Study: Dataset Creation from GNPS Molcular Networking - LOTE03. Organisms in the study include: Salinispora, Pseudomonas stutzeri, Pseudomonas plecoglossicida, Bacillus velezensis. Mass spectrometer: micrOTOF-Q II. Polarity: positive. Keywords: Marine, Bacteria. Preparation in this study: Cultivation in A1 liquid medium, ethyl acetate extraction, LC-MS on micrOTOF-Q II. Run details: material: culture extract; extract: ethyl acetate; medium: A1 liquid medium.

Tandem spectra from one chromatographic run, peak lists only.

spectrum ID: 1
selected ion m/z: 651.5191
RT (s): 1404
• 273.234[89]
• 291.242[64]
• 343.276[560]
• 344.279[159]
• 361.287[999]
• 362.291[236]
• 633.432[42]

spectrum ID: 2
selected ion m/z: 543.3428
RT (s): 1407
• 105.064[999]
• 291.243[481]
• 292.243[128]
• 313.211[341]
• 335.247[123]
• 385.270[82]
• 403.278[320]
• 404.287[92]
• 527.369[126]
• 541.360[78]

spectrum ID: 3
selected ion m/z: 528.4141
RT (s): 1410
• 133.077[382]
• 291.236[836]
• 371.220[978]
• 372.294[454]
• 511.392[999]
• 512.403[334]
• 513.329[463]
• 526.225[480]
• 526.389[420]
• 528.419[943]

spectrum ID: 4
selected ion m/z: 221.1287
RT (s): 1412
• 91.041[344]
• 99.038[282]
• 105.064[999]
• 107.044[299]
• 115.043[451]
• 119.033[215]
• 129.076[288]
• 144.088[282]
• 149.041[215]
• 177.109[231]

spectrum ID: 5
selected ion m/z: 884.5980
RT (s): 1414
• 278.200[566]
• 292.261[688]
• 382.130[533]
• 437.804[477]
• 455.259[511]
• 483.216[599]
• 595.404[511]
• 597.361[500]
• 868.604[555]
• 869.525[999]

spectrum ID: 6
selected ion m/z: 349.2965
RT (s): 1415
• 109.051[564]
• 267.040[602]
• 268.153[589]
• 291.238[999]
• 292.090[512]
• 292.233[807]
• 296.189[487]
• 331.238[628]
• 332.284[961]
• 347.199[512]

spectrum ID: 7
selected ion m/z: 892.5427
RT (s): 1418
• 313.226[685]
• 314.228[478]
• 354.225[584]
• 399.094[302]
• 535.541[999]
• 536.542[654]
• 603.456[930]
• 604.457[842]
• 605.313[446]
• 876.517[320]

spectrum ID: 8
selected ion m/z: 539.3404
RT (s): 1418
• 120.033[50]
• 291.245[73]
• 358.310[38]
• 363.252[44]
• 403.280[52]
• 420.304[70]
• 522.317[161]
• 523.299[73]
• 537.326[64]
• 539.332[999]

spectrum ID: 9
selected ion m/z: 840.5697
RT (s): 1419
• 117.085[121]
• 277.233[102]
• 279.176[102]
• 343.130[121]
• 409.268[97]
• 551.428[118]
• 823.545[110]
• 824.533[331]
• 825.524[223]
• 840.572[999]

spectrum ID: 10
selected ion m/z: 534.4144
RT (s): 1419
• 91.046[59]
• 105.060[71]
• 291.244[290]
• 292.245[81]
• 339.263[218]
• 356.297[999]
• 357.289[229]
• 358.301[94]
• 374.317[171]
• 375.303[70]

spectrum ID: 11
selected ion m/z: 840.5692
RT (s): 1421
• 121.055[56]
• 277.207[98]
• 281.100[52]
• 354.208[59]
• 553.256[54]
• 680.599[73]
• 823.526[138]
• 824.549[221]
• 825.556[90]
• 840.566[999]

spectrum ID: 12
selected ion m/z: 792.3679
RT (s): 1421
• 327.141[272]
• 345.151[253]
• 413.183[173]
• 431.196[192]
• 517.222[217]
• 603.525[179]
• 604.535[137]
• 605.536[193]
• 775.335[119]
• 792.361[999]

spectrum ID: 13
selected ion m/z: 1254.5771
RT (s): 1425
• 155.071[610]
• 156.075[61]
• 169.089[45]
• 327.142[132]
• 341.158[32]
• 345.154[151]
• 359.168[35]
• 413.175[34]
• 431.191[57]
• 1254.575[999]

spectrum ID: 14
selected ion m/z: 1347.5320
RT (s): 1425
• 469.140[24]
• 487.147[25]
• 555.173[35]
• 641.216[31]
• 727.252[31]
• 745.258[33]
• 813.290[29]
• 831.302[24]
• 917.347[26]
• 1347.525[999]

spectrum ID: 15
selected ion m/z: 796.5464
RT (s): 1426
• 277.219[53]
• 291.242[206]
• 292.239[34]
• 321.244[25]
• 367.126[19]
• 453.154[21]
• 779.520[174]
• 780.512[144]
• 781.523[37]
• 796.538[999]

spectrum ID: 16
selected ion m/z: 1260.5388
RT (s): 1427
• 625.242[40]
• 639.261[37]
• 657.261[37]
• 743.303[41]
• 811.326[49]
• 897.367[41]
• 1256.574[78]
• 1257.577[112]
• 1258.593[50]
• 1260.535[999]

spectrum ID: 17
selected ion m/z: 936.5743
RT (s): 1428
• 105.065[897]
• 327.192[393]
• 343.115[999]
• 432.106[393]
• 509.404[444]
• 605.230[410]
• 649.353[435]
• 689.888[427]
• 697.355[418]
• 921.535[897]

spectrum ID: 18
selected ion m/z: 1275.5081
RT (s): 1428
• 727.270[31]
• 728.257[22]
• 741.271[27]
• 759.298[31]
• 827.312[40]
• 845.312[21]
• 899.307[37]
• 917.352[21]
• 1103.432[25]
• 1275.506[999]

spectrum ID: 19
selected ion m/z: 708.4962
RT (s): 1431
• 291.243[154]
• 309.189[50]
• 353.212[50]
• 419.241[43]
• 421.277[53]
• 691.457[371]
• 692.460[132]
• 693.472[79]
• 706.440[52]
• 708.486[999]

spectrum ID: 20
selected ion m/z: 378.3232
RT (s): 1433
• 105.057[498]
• 145.115[999]
• 289.225[204]
• 324.232[188]
• 342.255[213]
• 359.278[239]
• 360.253[223]
• 361.286[197]
• 376.273[291]
• 378.322[259]

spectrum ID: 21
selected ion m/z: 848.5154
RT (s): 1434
• 105.066[999]
• 106.067[151]
• 299.252[188]
• 343.131[158]
• 384.145[158]
• 394.299[119]
• 395.206[119]
• 426.242[133]
• 832.491[456]
• 833.518[262]

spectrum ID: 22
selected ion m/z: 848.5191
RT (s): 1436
• 105.066[918]
• 106.071[443]
• 299.251[270]
• 343.132[282]
• 373.210[159]
• 417.235[183]
• 713.450[228]
• 728.431[195]
• 832.510[999]
• 833.490[254]

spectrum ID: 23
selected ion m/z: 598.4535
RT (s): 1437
• 296.173[168]
• 298.163[176]
• 303.140[173]
• 311.293[705]
• 327.215[181]
• 363.207[181]
• 581.207[168]
• 581.413[515]
• 582.420[168]
• 598.449[999]

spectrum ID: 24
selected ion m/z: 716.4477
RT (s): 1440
• 101.057[414]
• 105.067[511]
• 423.287[241]
• 577.513[559]
• 578.513[162]
• 699.408[411]
• 700.400[245]
• 713.457[249]
• 714.448[391]
• 716.454[999]

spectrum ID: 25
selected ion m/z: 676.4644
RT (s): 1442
• 121.059[48]
• 289.213[57]
• 291.245[71]
• 387.296[66]
• 535.300[112]
• 659.435[430]
• 660.439[236]
• 661.424[63]
• 674.399[46]
• 676.465[999]

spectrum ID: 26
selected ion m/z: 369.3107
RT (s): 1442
• 115.081[999]
• 291.229[143]
• 317.292[89]
• 324.315[183]
• 333.291[288]
• 334.281[192]
• 335.292[324]
• 351.303[777]
• 352.312[248]
• 369.314[631]

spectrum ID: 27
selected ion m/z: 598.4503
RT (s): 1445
• 97.053[693]
• 283.191[447]
• 291.246[999]
• 306.223[604]
• 309.221[500]
• 313.290[589]
• 327.279[477]
• 581.434[842]
• 583.268[529]
• 596.383[589]

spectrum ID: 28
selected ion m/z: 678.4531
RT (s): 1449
• 133.084[136]
• 287.209[155]
• 291.237[574]
• 319.260[145]
• 377.241[178]
• 385.289[136]
• 659.437[419]
• 660.440[178]
• 661.446[144]
• 676.454[999]

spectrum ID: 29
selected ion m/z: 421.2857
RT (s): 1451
• 95.084[20]
• 105.066[40]
• 283.171[35]
• 295.183[59]
• 296.171[20]
• 351.226[20]
• 403.264[38]
• 406.267[51]
• 419.260[36]
• 421.282[999]

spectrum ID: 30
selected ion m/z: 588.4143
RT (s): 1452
• 121.057[100]
• 287.212[188]
• 289.213[306]
• 291.236[265]
• 447.259[522]
• 448.256[193]
• 571.376[999]
• 572.379[378]
• 573.379[126]
• 588.409[812]

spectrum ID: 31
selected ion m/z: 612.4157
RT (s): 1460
• 119.085[335]
• 262.115[243]
• 291.236[999]
• 292.232[380]
• 309.186[253]
• 317.230[443]
• 327.105[675]
• 335.263[506]
• 417.354[261]
• 573.365[240]

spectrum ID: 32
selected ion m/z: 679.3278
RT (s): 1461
• 327.139[395]
• 345.155[575]
• 363.158[343]
• 413.178[305]
• 431.207[463]
• 603.264[324]
• 659.429[366]
• 660.437[559]
• 676.463[806]
• 677.468[999]

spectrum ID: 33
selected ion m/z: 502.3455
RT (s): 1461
• 103.059[170]
• 289.209[611]
• 291.240[602]
• 335.256[191]
• 359.203[999]
• 360.232[146]
• 483.335[576]
• 484.328[297]
• 485.359[189]
• 500.356[150]

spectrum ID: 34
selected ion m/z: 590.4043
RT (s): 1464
• 107.073[138]
• 133.088[246]
• 289.143[999]
• 290.156[233]
• 291.236[620]
• 317.248[130]
• 335.267[205]
• 571.383[262]
• 572.388[132]
• 588.400[144]

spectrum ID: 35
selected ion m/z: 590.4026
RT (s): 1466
• 105.066[182]
• 133.085[172]
• 289.148[999]
• 290.164[177]
• 291.231[839]
• 309.194[342]
• 330.168[248]
• 353.226[244]
• 571.392[338]
• 588.410[182]

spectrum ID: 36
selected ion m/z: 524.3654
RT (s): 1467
• 105.066[337]
• 119.081[263]
• 121.071[401]
• 283.179[256]
• 291.234[999]
• 292.233[419]
• 309.182[358]
• 311.132[304]
• 335.252[312]
• 353.223[258]

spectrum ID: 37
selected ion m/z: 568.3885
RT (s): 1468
• 121.064[200]
• 289.246[173]
• 291.230[999]
• 292.221[147]
• 309.185[235]
• 317.238[189]
• 335.254[288]
• 353.232[128]
• 397.255[235]
• 564.361[138]

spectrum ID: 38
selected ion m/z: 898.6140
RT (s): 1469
• 123.060[369]
• 133.083[430]
• 291.239[607]
• 312.243[392]
• 370.263[369]
• 380.118[353]
• 393.220[384]
• 436.344[430]
• 882.560[853]
• 883.603[999]

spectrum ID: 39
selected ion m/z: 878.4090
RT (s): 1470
• 109.101[698]
• 286.249[626]
• 325.283[541]
• 328.139[602]
• 350.129[674]
• 394.309[554]
• 500.247[590]
• 507.795[662]
• 537.492[999]
• 615.258[541]

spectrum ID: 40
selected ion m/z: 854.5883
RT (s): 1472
• 121.059[176]
• 289.117[138]
• 291.239[235]
• 292.219[122]
• 311.122[152]
• 405.123[148]
• 520.244[157]
• 838.568[549]
• 839.557[471]
• 854.588[999]

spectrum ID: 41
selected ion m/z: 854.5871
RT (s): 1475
• 121.056[81]
• 291.230[531]
• 292.243[173]
• 311.114[76]
• 530.324[106]
• 837.564[213]
• 838.568[710]
• 839.547[373]
• 839.863[73]
• 854.579[999]

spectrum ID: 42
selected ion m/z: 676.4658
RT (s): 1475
• 121.060[44]
• 289.215[84]
• 291.252[33]
• 333.242[56]
• 535.306[88]
• 536.310[39]
• 659.435[481]
• 660.440[173]
• 661.424[60]
• 676.461[999]

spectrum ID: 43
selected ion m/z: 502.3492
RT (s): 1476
• 105.063[184]
• 133.087[241]
• 291.233[928]
• 292.239[164]
• 295.152[256]
• 309.185[150]
• 335.259[165]
• 359.190[214]
• 482.386[154]
• 500.389[999]

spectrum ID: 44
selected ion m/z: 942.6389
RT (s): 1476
• 107.081[377]
• 120.086[392]
• 291.238[999]
• 310.199[355]
• 335.257[466]
• 379.217[437]
• 461.296[422]
• 667.829[444]
• 926.614[377]
• 942.626[348]

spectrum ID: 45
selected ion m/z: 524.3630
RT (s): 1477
• 91.049[154]
• 103.053[106]
• 121.064[287]
• 133.082[257]
• 291.233[999]
• 292.225[271]
• 309.184[246]
• 317.246[148]
• 335.248[188]
• 353.220[197]

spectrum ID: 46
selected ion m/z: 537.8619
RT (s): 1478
• 105.065[262]
• 107.043[231]
• 121.057[354]
• 133.079[218]
• 291.230[999]
• 292.226[262]
• 315.175[296]
• 327.095[451]
• 535.344[212]
• 536.313[223]

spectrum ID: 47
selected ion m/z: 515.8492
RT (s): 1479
• 103.046[612]
• 133.086[457]
• 272.168[464]
• 291.228[999]
• 305.271[626]
• 317.198[507]
• 349.264[507]
• 463.349[478]
• 465.277[549]
• 499.338[570]

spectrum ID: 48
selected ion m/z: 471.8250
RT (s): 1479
• 112.069[251]
• 291.248[69]
• 299.260[165]
• 368.320[73]
• 409.342[255]
• 410.358[91]
• 427.350[999]
• 428.357[338]
• 453.351[94]
• 454.347[69]

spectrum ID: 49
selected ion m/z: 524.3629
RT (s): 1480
• 91.051[115]
• 103.051[114]
• 105.068[128]
• 121.059[369]
• 133.087[221]
• 273.213[129]
• 291.232[999]
• 292.236[166]
• 335.259[185]
• 353.217[128]

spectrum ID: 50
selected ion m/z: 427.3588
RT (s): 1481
• 112.072[999]
• 113.075[74]
• 172.097[43]
• 324.325[344]
• 325.326[77]
• 368.313[141]
• 385.341[77]
• 409.340[378]
• 410.346[79]
• 427.354[726]

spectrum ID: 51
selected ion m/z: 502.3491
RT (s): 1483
• 91.047[132]
• 103.048[139]
• 121.065[361]
• 133.085[271]
• 289.228[104]
• 291.232[999]
• 292.238[177]
• 335.250[148]
• 359.202[188]
• 483.322[139]

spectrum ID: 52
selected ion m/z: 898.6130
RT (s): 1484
• 133.087[465]
• 293.241[479]
• 345.154[903]
• 431.177[622]
• 449.350[746]
• 654.786[397]
• 750.324[404]
• 882.565[999]
• 883.593[691]
• 884.552[417]

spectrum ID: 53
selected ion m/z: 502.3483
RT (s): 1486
• 91.047[143]
• 103.050[121]
• 105.068[154]
• 121.063[624]
• 133.084[405]
• 291.232[999]
• 292.235[249]
• 335.259[152]
• 353.217[149]
• 359.202[142]

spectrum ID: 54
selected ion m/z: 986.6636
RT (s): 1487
• 119.079[16]
• 121.064[47]
• 133.084[59]
• 273.219[29]
• 291.235[133]
• 292.231[83]
• 969.644[70]
• 970.653[77]
• 971.635[36]
• 986.664[999]

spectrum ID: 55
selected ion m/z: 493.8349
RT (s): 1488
• 121.072[258]
• 291.238[999]
• 292.230[546]
• 324.256[207]
• 335.267[229]
• 353.307[231]
• 356.297[374]
• 361.250[202]
• 491.220[224]
• 492.226[222]

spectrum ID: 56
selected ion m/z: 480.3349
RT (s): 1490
• 91.046[124]
• 103.049[144]
• 121.061[364]
• 133.086[254]
• 291.231[999]
• 292.233[180]
• 309.189[120]
• 317.242[115]
• 335.254[136]
• 356.295[250]

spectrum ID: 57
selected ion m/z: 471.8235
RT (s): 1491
• 93.062[258]
• 121.061[331]
• 122.060[228]
• 133.082[245]
• 289.247[271]
• 291.225[344]
• 292.231[239]
• 299.248[999]
• 300.242[258]
• 453.324[280]

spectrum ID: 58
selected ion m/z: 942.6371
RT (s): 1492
• 133.086[270]
• 134.089[126]
• 274.228[120]
• 291.233[556]
• 292.232[440]
• 309.198[140]
• 926.606[813]
• 927.618[999]
• 928.605[171]
• 942.640[672]

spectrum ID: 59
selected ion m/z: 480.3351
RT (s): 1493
• 91.047[140]
• 103.050[163]
• 105.067[114]
• 121.062[565]
• 133.084[476]
• 291.232[999]
• 292.233[235]
• 309.187[105]
• 335.256[137]
• 459.280[114]

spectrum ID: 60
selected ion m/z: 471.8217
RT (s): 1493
• 91.046[452]
• 93.064[318]
• 121.059[590]
• 273.218[300]
• 289.224[302]
• 291.232[810]
• 299.261[999]
• 300.260[553]
• 355.116[419]
• 470.244[290]

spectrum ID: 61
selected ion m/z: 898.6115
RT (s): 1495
• 121.058[131]
• 133.086[230]
• 291.233[385]
• 292.236[385]
• 293.246[219]
• 309.185[214]
• 485.311[174]
• 882.572[725]
• 883.590[999]
• 884.600[162]

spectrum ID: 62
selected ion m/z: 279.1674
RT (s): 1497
• 93.027[42]
• 111.043[30]
• 121.028[808]
• 122.031[67]
• 149.024[999]
• 150.028[100]

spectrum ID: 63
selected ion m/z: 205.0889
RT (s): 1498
• 102.039[446]
• 105.066[999]
• 122.142[359]
• 130.066[495]
• 136.050[466]

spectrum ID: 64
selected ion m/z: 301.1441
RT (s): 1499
• 93.064[67]
• 105.070[51]
• 119.074[69]
• 149.127[56]
• 266.264[68]
• 267.219[56]
• 281.191[54]
• 283.239[72]
• 299.346[104]
• 301.141[999]

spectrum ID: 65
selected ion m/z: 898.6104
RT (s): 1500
• 133.087[216]
• 291.233[536]
• 292.233[303]
• 293.240[132]
• 335.268[162]
• 343.137[130]
• 882.577[637]
• 883.590[999]
• 884.642[263]
• 898.607[174]

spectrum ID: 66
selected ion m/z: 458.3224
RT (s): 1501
• 91.050[190]
• 103.051[232]
• 121.063[585]
• 133.087[440]
• 289.224[206]
• 291.229[999]
• 292.226[208]
• 315.179[926]
• 316.186[287]
• 439.299[242]

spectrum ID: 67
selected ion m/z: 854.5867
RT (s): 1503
• 121.063[95]
• 133.085[138]
• 147.082[36]
• 291.235[176]
• 292.232[130]
• 335.266[47]
• 837.550[102]
• 838.562[726]
• 839.565[327]
• 854.580[999]

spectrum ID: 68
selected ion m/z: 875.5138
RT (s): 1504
• 111.107[95]
• 313.292[63]
• 449.336[817]
• 450.339[999]
• 451.332[104]
• 468.451[68]
• 551.503[85]
• 835.478[62]
• 872.452[62]
• 875.505[132]

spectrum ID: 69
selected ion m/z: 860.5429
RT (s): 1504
• 313.273[100]
• 427.325[100]
• 449.338[254]
• 537.474[159]
• 727.432[115]
• 728.481[144]
• 774.446[122]
• 775.426[173]
• 776.404[88]
• 860.540[999]

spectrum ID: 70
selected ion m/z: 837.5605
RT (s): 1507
• 291.236[984]
• 292.243[500]
• 299.182[536]
• 309.210[573]
• 317.244[543]
• 318.268[514]
• 335.264[999]
• 336.258[683]
• 397.244[852]
• 423.324[668]

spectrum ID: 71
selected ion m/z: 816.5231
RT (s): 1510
• 281.106[13]
• 345.172[10]
• 376.221[11]
• 453.173[12]
• 603.520[14]
• 683.416[13]
• 684.446[12]
• 730.408[49]
• 731.397[34]
• 816.516[999]

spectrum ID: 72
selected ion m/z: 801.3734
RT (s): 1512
• 281.099[438]
• 327.145[419]
• 345.155[999]
• 363.165[361]
• 367.137[525]
• 413.182[322]
• 431.190[773]
• 453.174[398]
• 517.229[558]
• 603.274[270]

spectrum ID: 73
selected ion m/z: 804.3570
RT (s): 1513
• 281.098[999]
• 299.106[226]
• 367.142[881]
• 368.138[299]
• 385.150[270]
• 453.170[664]
• 454.151[340]
• 539.201[302]
• 540.201[259]
• 711.260[163]

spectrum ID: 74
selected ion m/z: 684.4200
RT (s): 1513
• 291.248[258]
• 359.317[159]
• 419.230[147]
• 500.382[151]
• 521.412[157]
• 664.457[668]
• 665.462[485]
• 681.501[999]
• 682.491[798]
• 682.656[198]

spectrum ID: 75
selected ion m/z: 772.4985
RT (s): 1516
• 101.061[14]
• 271.154[9]
• 331.167[14]
• 391.191[8]
• 603.524[14]
• 646.328[8]
• 685.372[35]
• 686.377[41]
• 687.395[22]
• 772.490[999]

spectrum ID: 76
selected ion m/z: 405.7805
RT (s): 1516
• 105.099[398]
• 121.053[999]
• 133.084[437]
• 154.073[390]
• 269.098[398]
• 289.289[367]
• 291.230[913]
• 332.193[375]
• 349.219[492]
• 358.286[421]

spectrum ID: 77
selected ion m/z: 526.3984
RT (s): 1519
• 291.225[67]
• 339.279[85]
• 355.256[88]
• 356.296[999]
• 357.299[284]
• 374.316[79]
• 403.233[53]
• 509.372[135]
• 523.298[97]
• 524.313[72]

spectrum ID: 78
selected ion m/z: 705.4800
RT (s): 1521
• 133.081[186]
• 273.221[154]
• 291.231[833]
• 292.232[276]
• 309.196[186]
• 335.256[470]
• 353.213[161]
• 397.251[141]
• 579.341[292]
• 705.475[999]

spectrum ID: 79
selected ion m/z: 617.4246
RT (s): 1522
• 121.056[263]
• 291.231[999]
• 292.238[250]
• 317.254[263]
• 335.248[668]
• 336.242[265]
• 419.345[293]
• 491.284[316]
• 603.400[557]
• 617.423[634]

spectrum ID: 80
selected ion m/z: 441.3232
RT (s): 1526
• 92.054[201]
• 105.061[162]
• 119.082[231]
• 130.056[162]
• 265.232[166]
• 277.196[162]
• 291.248[293]
• 315.179[999]
• 383.256[177]
• 427.310[297]

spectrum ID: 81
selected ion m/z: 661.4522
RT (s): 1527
• 133.084[193]
• 291.230[999]
• 292.235[274]
• 317.245[183]
• 335.258[446]
• 336.265[120]
• 535.306[299]
• 536.327[109]
• 617.422[109]
• 661.445[676]

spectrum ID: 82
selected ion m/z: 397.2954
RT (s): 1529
• 93.058[186]
• 110.052[164]
• 121.086[142]
• 144.087[134]
• 271.156[999]
• 272.155[179]
• 291.205[142]
• 292.215[138]
• 297.265[149]
• 326.262[145]

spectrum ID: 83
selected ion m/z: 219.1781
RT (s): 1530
• 91.048[317]
• 91.129[48]
• 93.056[155]
• 103.047[233]
• 105.066[999]
• 107.088[161]
• 115.057[42]
• 119.073[155]
• 129.062[287]
• 133.068[191]

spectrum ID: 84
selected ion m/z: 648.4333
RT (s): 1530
• 103.036[151]
• 291.227[98]
• 323.166[65]
• 335.257[87]
• 336.258[44]
• 505.273[138]
• 506.253[58]
• 631.395[260]
• 632.404[92]
• 648.432[999]

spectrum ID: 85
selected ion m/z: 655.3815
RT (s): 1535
• 653.371[9]
• 655.381[999]

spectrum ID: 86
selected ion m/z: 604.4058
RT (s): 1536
• 103.040[274]
• 279.143[84]
• 291.232[371]
• 329.201[131]
• 335.257[173]
• 461.236[336]
• 462.242[105]
• 587.379[543]
• 588.375[176]
• 604.403[999]

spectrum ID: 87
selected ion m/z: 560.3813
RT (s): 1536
• 103.040[614]
• 285.174[298]
• 291.230[489]
• 335.261[119]
• 353.199[103]
• 417.210[999]
• 418.216[228]
• 543.350[405]
• 544.357[141]
• 560.377[600]

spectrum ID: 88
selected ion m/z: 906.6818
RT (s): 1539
• 117.084[635]
• 313.265[406]
• 409.291[347]
• 466.489[347]
• 493.430[415]
• 510.223[381]
• 771.451[762]
• 772.459[999]
• 773.482[474]
• 891.621[432]

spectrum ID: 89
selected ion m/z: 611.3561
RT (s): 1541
• 609.351[9]
• 611.354[999]

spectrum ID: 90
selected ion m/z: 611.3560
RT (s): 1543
• 609.354[8]
• 611.354[999]

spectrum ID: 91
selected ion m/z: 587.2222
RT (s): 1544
• 121.062[238]
• 131.070[84]
• 133.083[645]
• 165.090[99]
• 177.114[258]
• 291.232[303]
• 335.257[150]
• 447.259[384]
• 573.399[999]
• 574.402[101]

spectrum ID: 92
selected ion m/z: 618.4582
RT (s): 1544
• 133.085[37]
• 291.230[286]
• 292.235[63]
• 335.261[123]
• 403.218[31]
• 447.260[79]
• 491.280[58]
• 573.394[172]
• 574.408[64]
• 618.453[999]

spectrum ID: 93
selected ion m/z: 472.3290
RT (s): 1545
• 103.036[285]
• 119.078[97]
• 121.068[118]
• 265.131[119]
• 283.152[266]
• 299.255[999]
• 300.260[141]
• 329.159[920]
• 330.167[112]
• 435.244[86]

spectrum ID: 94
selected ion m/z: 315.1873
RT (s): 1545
• 107.057[402]
• 274.102[146]
• 279.203[487]
• 286.122[451]
• 296.184[999]
• 297.249[134]
• 298.290[426]
• 300.253[840]
• 301.250[171]
• 313.206[682]

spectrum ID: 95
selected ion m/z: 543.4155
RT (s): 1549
• 121.062[342]
• 133.083[857]
• 147.079[90]
• 165.090[192]
• 177.114[282]
• 291.232[399]
• 335.259[199]
• 403.233[686]
• 529.373[999]
• 530.376[83]

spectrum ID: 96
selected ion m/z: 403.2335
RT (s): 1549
• 277.215[999]
• 278.200[350]
• 282.277[333]
• 295.240[541]
• 331.341[341]
• 341.245[358]
• 383.313[408]
• 384.338[325]
• 388.278[358]
• 401.298[483]

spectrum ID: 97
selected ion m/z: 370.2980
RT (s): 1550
• 93.066[244]
• 95.046[216]
• 103.051[266]
• 121.060[999]
• 122.066[343]
• 133.081[229]
• 147.086[204]
• 165.100[171]
• 277.202[171]
• 291.226[393]

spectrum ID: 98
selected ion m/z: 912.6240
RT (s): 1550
• 107.033[655]
• 265.176[573]
• 279.106[720]
• 315.183[720]
• 379.361[868]
• 495.268[639]
• 579.062[606]
• 727.471[655]
• 773.468[573]
• 897.622[999]

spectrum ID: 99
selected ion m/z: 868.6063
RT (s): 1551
• 277.198[827]
• 317.146[655]
• 324.224[827]
• 341.330[999]
• 388.779[672]
• 419.269[672]
• 437.216[655]
• 455.257[740]
• 551.321[723]
• 553.361[672]

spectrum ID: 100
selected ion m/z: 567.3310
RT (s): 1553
• 566.821[7]
• 566.954[7]
• 567.069[7]
• 567.328[999]
